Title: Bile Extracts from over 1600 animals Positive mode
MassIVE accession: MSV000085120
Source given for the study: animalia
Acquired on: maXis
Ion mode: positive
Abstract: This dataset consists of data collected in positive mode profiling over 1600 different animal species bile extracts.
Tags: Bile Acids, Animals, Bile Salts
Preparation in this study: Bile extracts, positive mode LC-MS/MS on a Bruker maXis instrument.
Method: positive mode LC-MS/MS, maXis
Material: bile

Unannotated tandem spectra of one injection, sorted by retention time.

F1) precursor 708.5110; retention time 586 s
341.210 ... 0.08
383.096 ... 0.07
439.152 ... 0.10
439.195 ... 0.21
440.212 ... 0.07
495.181 ... 0.09
495.241 ... 0.55
495.270 ... 0.75
496.267 ... 0.29
497.290 ... 0.09
551.328 ... 1.00
552.330 ... 0.42
607.393 ... 0.73
608.334 ... 0.06
608.394 ... 0.42
609.403 ... 0.08
663.353 ... 0.07
663.454 ... 0.48
664.454 ... 0.16
665.468 ... 0.11
687.450 ... 0.07
705.563 ... 0.07

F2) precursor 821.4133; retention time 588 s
146.989 ... 0.03
155.090 ... 0.02
156.124 ... 0.02
158.101 ... 0.06
158.965 ... 0.04
162.100 ... 0.03
184.075 ... 0.02
213.023 ... 0.02
226.956 ... 0.03
277.084 ... 0.02
288.093 ... 0.02
319.218 ... 0.03
410.988 ... 0.03
685.223 ... 0.04
685.294 ... 0.07
685.441 ... 1.00
686.314 ... 0.05
686.440 ... 0.57
687.444 ... 0.13
726.434 ... 0.05
817.607 ... 0.03
819.238 ... 0.02

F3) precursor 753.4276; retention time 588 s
216.917 ... 0.11
226.947 ... 0.08
243.948 ... 0.05
274.855 ... 0.05
385.208 ... 0.04
495.238 ... 0.05
495.281 ... 0.05
507.278 ... 0.05
511.375 ... 0.04
517.419 ... 0.04
551.314 ... 0.08
589.490 ... 0.04
607.393 ... 0.09
665.431 ... 0.05
685.286 ... 0.06
685.429 ... 1.00
686.382 ... 0.15
686.440 ... 0.42
687.395 ... 0.06
687.454 ... 0.12

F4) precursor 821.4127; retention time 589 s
158.119 ... 0.05
184.071 ... 0.09
200.957 ... 0.04
216.926 ... 0.11
226.935 ... 0.07
378.038 ... 0.04
455.308 ... 0.04
463.228 ... 0.06
616.503 ... 0.05
685.242 ... 0.07
685.318 ... 0.08
685.437 ... 1.00
685.534 ... 0.05
686.440 ... 0.51
687.296 ... 0.06
687.432 ... 0.17
692.114 ... 0.05
703.382 ... 0.05
727.443 ... 0.05
752.549 ... 0.04
756.596 ... 0.04
819.599 ... 0.08

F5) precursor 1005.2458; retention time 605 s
135.002 ... 0.03
226.955 ... 0.14
300.063 ... 0.03
301.060 ... 0.03
355.053 ... 0.03
356.070 ... 0.04
357.058 ... 0.03
358.073 ... 0.03
361.029 ... 0.04
371.102 ... 0.04
423.127 ... 0.03
430.095 ... 0.03
432.094 ... 0.03
432.240 ... 0.03
449.110 ... 0.03
627.542 ... 0.03
668.153 ... 0.03
798.488 ... 0.04
1003.030 ... 0.03
1003.111 ... 0.15
1003.250 ... 1.00
1005.250 ... 0.82

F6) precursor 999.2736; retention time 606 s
167.051 ... 0.24
223.064 ... 0.13
225.042 ... 0.14
226.959 ... 0.26
239.097 ... 0.23
285.005 ... 0.34
297.084 ... 0.21
299.062 ... 0.44
337.110 ... 0.13
337.234 ... 0.13
355.070 ... 1.00
356.068 ... 0.33
357.065 ... 0.23
359.031 ... 0.46
360.034 ... 0.18
361.025 ... 0.29
371.096 ... 0.44
372.076 ... 0.13
373.073 ... 0.25
429.084 ... 0.16
431.094 ... 0.24
929.761 ... 0.16

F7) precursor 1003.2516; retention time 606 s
223.060 ... 0.06
225.069 ... 0.05
226.953 ... 0.15
281.016 ... 0.04
287.008 ... 0.05
289.310 ... 0.05
294.937 ... 0.05
299.062 ... 0.10
341.131 ... 0.06
355.056 ... 0.15
356.069 ... 0.11
357.074 ... 0.13
358.072 ... 0.05
359.031 ... 0.12
360.010 ... 0.07
361.007 ... 0.06
372.109 ... 0.05
373.091 ... 0.06
429.091 ... 0.05
431.069 ... 0.06
798.519 ... 0.05
1003.251 ... 1.00

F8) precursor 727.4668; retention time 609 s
158.967 ... 0.15
226.960 ... 0.04
243.948 ... 0.04
262.100 ... 0.04
521.232 ... 0.06
591.289 ... 0.04
591.420 ... 0.13
591.493 ... 0.65
592.382 ... 0.06
592.512 ... 0.37
593.267 ... 0.05
593.472 ... 0.09
661.547 ... 0.04
685.289 ... 0.12
685.328 ... 0.13
685.440 ... 1.00
686.270 ... 0.08
686.442 ... 0.48
687.074 ... 0.04
687.390 ... 0.07
687.440 ... 0.08
727.462 ... 0.08

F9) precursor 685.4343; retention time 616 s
167.057 ... 0.07
216.923 ... 0.07
239.072 ... 0.05
243.948 ... 0.05
260.948 ... 0.04
313.270 ... 0.04
317.215 ... 0.28
318.217 ... 0.05
319.221 ... 0.11
331.138 ... 0.05
355.046 ... 0.04
359.016 ... 0.07
410.871 ... 0.05
416.294 ... 0.05
617.509 ... 0.23
618.508 ... 0.13
682.403 ... 0.04
683.415 ... 0.13
685.431 ... 1.00

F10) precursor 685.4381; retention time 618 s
109.069 ... 0.06
184.071 ... 0.14
206.158 ... 0.06
226.922 ... 0.06
226.951 ... 0.08
239.093 ... 0.10
243.945 ... 0.06
285.975 ... 0.06
314.275 ... 0.07
317.126 ... 0.11
317.209 ... 0.56
318.189 ... 0.08
318.211 ... 0.12
319.198 ... 0.07
319.225 ... 0.08
359.022 ... 0.07
617.411 ... 0.08
617.509 ... 0.34
618.515 ... 0.13
683.426 ... 0.13
685.432 ... 1.00

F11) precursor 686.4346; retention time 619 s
109.094 ... 0.08
135.001 ... 0.08
137.097 ... 0.08
184.079 ... 0.16
222.238 ... 0.08
226.954 ... 0.09
266.993 ... 0.08
317.206 ... 1.00
318.166 ... 0.22
318.214 ... 0.26
319.223 ... 0.25
345.236 ... 0.10
497.281 ... 0.09
617.493 ... 0.55
618.504 ... 0.16
619.467 ... 0.09
619.526 ... 0.14
683.431 ... 0.22
684.394 ... 0.08
686.432 ... 0.57

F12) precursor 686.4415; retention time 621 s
158.961 ... 0.10
177.014 ... 0.09
200.951 ... 0.14
226.960 ... 0.10
240.081 ... 0.07
311.127 ... 0.09
317.210 ... 1.00
318.203 ... 0.12
319.227 ... 0.08
359.038 ... 0.09
429.082 ... 0.07
616.026 ... 0.07
617.446 ... 0.18
617.512 ... 0.75
618.179 ... 0.07
618.524 ... 0.18
683.259 ... 0.07
683.400 ... 0.09
683.446 ... 0.18
684.451 ... 0.08
686.441 ... 0.62

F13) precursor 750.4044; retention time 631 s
149.049 ... 0.03
184.072 ... 0.06
226.958 ... 0.03
243.952 ... 0.04
270.991 ... 0.03
274.985 ... 0.03
449.110 ... 0.03
618.501 ... 0.03
653.326 ... 0.03
695.046 ... 0.03
695.364 ... 0.03
709.160 ... 0.03
709.221 ... 0.06
709.382 ... 1.00
710.191 ... 0.05
710.395 ... 0.59
711.238 ... 0.06
711.396 ... 0.42
712.378 ... 0.16
750.406 ... 0.06

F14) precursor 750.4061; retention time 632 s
158.971 ... 0.05
162.055 ... 0.04
184.059 ... 0.04
216.927 ... 0.06
226.912 ... 0.04
226.953 ... 0.04
244.984 ... 0.04
275.126 ... 0.05
317.221 ... 0.04
709.128 ... 0.04
709.193 ... 0.07
709.257 ... 0.12
709.383 ... 1.00
710.202 ... 0.05
710.302 ... 0.11
710.393 ... 0.57
711.379 ... 0.56
712.245 ... 0.05
712.320 ... 0.07
712.383 ... 0.25
713.387 ... 0.06
750.416 ... 0.11

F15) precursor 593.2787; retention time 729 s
142.944 ... 0.10
158.965 ... 0.07
159.895 ... 0.04
184.898 ... 0.04
191.034 ... 0.04
203.072 ... 0.05
226.951 ... 0.06
252.881 ... 0.07
289.904 ... 0.04
473.280 ... 0.04
591.206 ... 0.05
591.260 ... 0.15
593.271 ... 1.00

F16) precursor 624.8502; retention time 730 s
158.967 ... 0.37
200.951 ... 0.20
204.972 ... 0.06
216.852 ... 0.07
216.925 ... 0.31
218.913 ... 0.06
226.950 ... 0.44
291.941 ... 0.07
333.940 ... 0.06
374.229 ... 0.10
455.992 ... 0.07
477.980 ... 0.09
539.966 ... 0.07
540.006 ... 0.22
540.997 ... 0.06
558.033 ... 0.06
558.240 ... 0.10
559.253 ... 0.08
560.256 ... 0.16
621.883 ... 0.12
622.024 ... 1.00
623.017 ... 0.16

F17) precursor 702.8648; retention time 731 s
158.967 ... 0.19
184.051 ... 0.03
184.075 ... 0.15
184.896 ... 0.02
226.953 ... 1.00
294.932 ... 0.06
301.050 ... 0.02
362.927 ... 0.10
430.904 ... 0.02
431.918 ... 0.03

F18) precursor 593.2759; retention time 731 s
142.920 ... 0.02
142.943 ... 0.05
184.890 ... 0.06
200.952 ... 0.02
226.953 ... 0.04
249.921 ... 0.03
252.854 ... 0.02
252.877 ... 0.02
298.078 ... 0.02
315.068 ... 0.02
411.346 ... 0.02
591.159 ... 0.03
591.246 ... 0.05
593.271 ... 1.00

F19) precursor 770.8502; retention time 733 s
158.966 ... 0.16
184.075 ... 0.05
226.904 ... 0.04
226.952 ... 1.00
227.956 ... 0.02
294.938 ... 0.05
362.924 ... 0.19
430.913 ... 0.11
566.886 ... 0.02

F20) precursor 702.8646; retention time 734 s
158.966 ... 0.18
184.075 ... 0.04
226.952 ... 1.00
227.955 ... 0.03
294.940 ... 0.04
362.925 ... 0.10
430.911 ... 0.06

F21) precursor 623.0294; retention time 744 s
125.995 ... 0.05
269.940 ... 0.09
274.935 ... 0.06
287.950 ... 0.06
289.937 ... 0.07
290.927 ... 0.05
309.944 ... 0.05
331.954 ... 0.10
351.963 ... 0.09
371.966 ... 0.05
393.973 ... 0.21
395.959 ... 0.07
413.966 ... 0.15
415.976 ... 0.17
455.987 ... 0.22
475.991 ... 0.20
477.986 ... 0.35
478.988 ... 0.06
540.007 ... 1.00
541.014 ... 0.10
558.017 ... 0.34
623.035 ... 0.74

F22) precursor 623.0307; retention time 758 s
245.942 ... 0.05
269.942 ... 0.05
289.944 ... 0.09
290.925 ... 0.05
292.931 ... 0.04
329.962 ... 0.06
331.951 ... 0.16
333.950 ... 0.05
351.962 ... 0.10
373.965 ... 0.05
393.968 ... 0.23
413.972 ... 0.14
415.973 ... 0.16
455.988 ... 0.17
457.976 ... 0.05
475.993 ... 0.23
477.989 ... 0.34
478.962 ... 0.04
540.006 ... 1.00
541.006 ... 0.17
558.017 ... 0.40
623.031 ... 0.93

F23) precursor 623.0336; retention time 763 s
289.944 ... 0.10
291.944 ... 0.04
309.951 ... 0.05
329.960 ... 0.04
331.955 ... 0.15
351.960 ... 0.11
353.953 ... 0.06
373.962 ... 0.05
393.968 ... 0.26
395.968 ... 0.05
413.972 ... 0.16
415.973 ... 0.16
455.984 ... 0.23
457.989 ... 0.09
475.993 ... 0.22
477.987 ... 0.41
478.984 ... 0.06
540.007 ... 1.00
541.004 ... 0.18
558.017 ... 0.34
559.012 ... 0.05
623.032 ... 0.83

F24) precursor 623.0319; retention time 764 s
125.994 ... 0.06
269.937 ... 0.06
287.951 ... 0.05
289.945 ... 0.08
331.952 ... 0.12
351.957 ... 0.10
353.959 ... 0.06
391.974 ... 0.05
393.971 ... 0.25
395.966 ... 0.05
411.981 ... 0.05
413.977 ... 0.17
415.969 ... 0.14
455.988 ... 0.24
457.982 ... 0.06
475.990 ... 0.25
477.989 ... 0.46
478.985 ... 0.07
540.006 ... 1.00
541.016 ... 0.12
558.018 ... 0.44
623.033 ... 0.93

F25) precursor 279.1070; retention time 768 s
105.068 ... 0.10
108.914 ... 0.05
115.057 ... 0.05
117.056 ... 0.05
131.087 ... 0.05
137.963 ... 0.06
141.061 ... 0.05
149.026 ... 1.00
150.027 ... 0.06
152.991 ... 0.06
155.068 ... 0.05
164.991 ... 0.08
167.039 ... 0.06
171.079 ... 0.07
179.088 ... 0.06
191.084 ... 0.13
195.938 ... 0.05
203.925 ... 0.05
205.096 ... 0.06
218.110 ... 0.05
219.111 ... 0.05
233.131 ... 0.06

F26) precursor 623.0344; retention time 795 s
287.949 ... 0.06
289.944 ... 0.05
291.938 ... 0.05
331.954 ... 0.13
333.953 ... 0.08
349.963 ... 0.05
351.960 ... 0.09
353.954 ... 0.06
393.968 ... 0.25
413.978 ... 0.17
415.973 ... 0.12
455.987 ... 0.24
457.978 ... 0.05
475.944 ... 0.06
475.995 ... 0.24
477.987 ... 0.43
478.987 ... 0.07
540.007 ... 0.99
541.011 ... 0.10
558.016 ... 0.38
559.018 ... 0.06
623.032 ... 1.00

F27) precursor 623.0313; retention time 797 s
125.994 ... 0.04
269.933 ... 0.06
287.949 ... 0.05
289.939 ... 0.06
290.930 ... 0.04
291.938 ... 0.04
309.955 ... 0.04
331.954 ... 0.12
333.947 ... 0.05
351.963 ... 0.12
353.959 ... 0.05
393.966 ... 0.23
413.978 ... 0.18
415.973 ... 0.16
455.985 ... 0.21
457.986 ... 0.07
475.996 ... 0.22
477.989 ... 0.40
540.007 ... 1.00
541.008 ... 0.14
558.015 ... 0.29
623.035 ... 0.87

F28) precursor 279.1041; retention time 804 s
96.095 ... 0.05
107.089 ... 0.08
115.056 ... 0.07
125.063 ... 0.06
148.995 ... 0.10
149.027 ... 1.00
149.992 ... 0.06
150.028 ... 0.19
153.119 ... 0.05
169.089 ... 0.07
187.074 ... 0.05
204.019 ... 0.05
218.091 ... 0.07
233.130 ... 0.14
235.079 ... 0.07

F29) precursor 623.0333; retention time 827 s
204.976 ... 0.04
248.985 ... 0.04
269.936 ... 0.05
289.941 ... 0.08
331.954 ... 0.14
349.964 ... 0.05
351.954 ... 0.05
352.944 ... 0.05
353.952 ... 0.06
373.970 ... 0.07
393.972 ... 0.24
395.970 ... 0.05
413.977 ... 0.15
415.973 ... 0.15
455.985 ... 0.16
457.982 ... 0.06
475.993 ... 0.24
477.989 ... 0.36
540.007 ... 1.00
541.009 ... 0.11
558.018 ... 0.34
623.032 ... 0.88

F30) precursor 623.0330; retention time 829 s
125.996 ... 0.05
247.932 ... 0.05
269.939 ... 0.06
289.949 ... 0.09
329.958 ... 0.05
331.953 ... 0.16
333.945 ... 0.05
351.959 ... 0.10
373.966 ... 0.05
393.971 ... 0.24
395.962 ... 0.05
413.978 ... 0.19
415.974 ... 0.17
455.988 ... 0.21
457.980 ... 0.07
475.993 ... 0.29
477.989 ... 0.41
478.982 ... 0.07
540.003 ... 1.00
541.010 ... 0.14
558.020 ... 0.30
623.034 ... 0.85
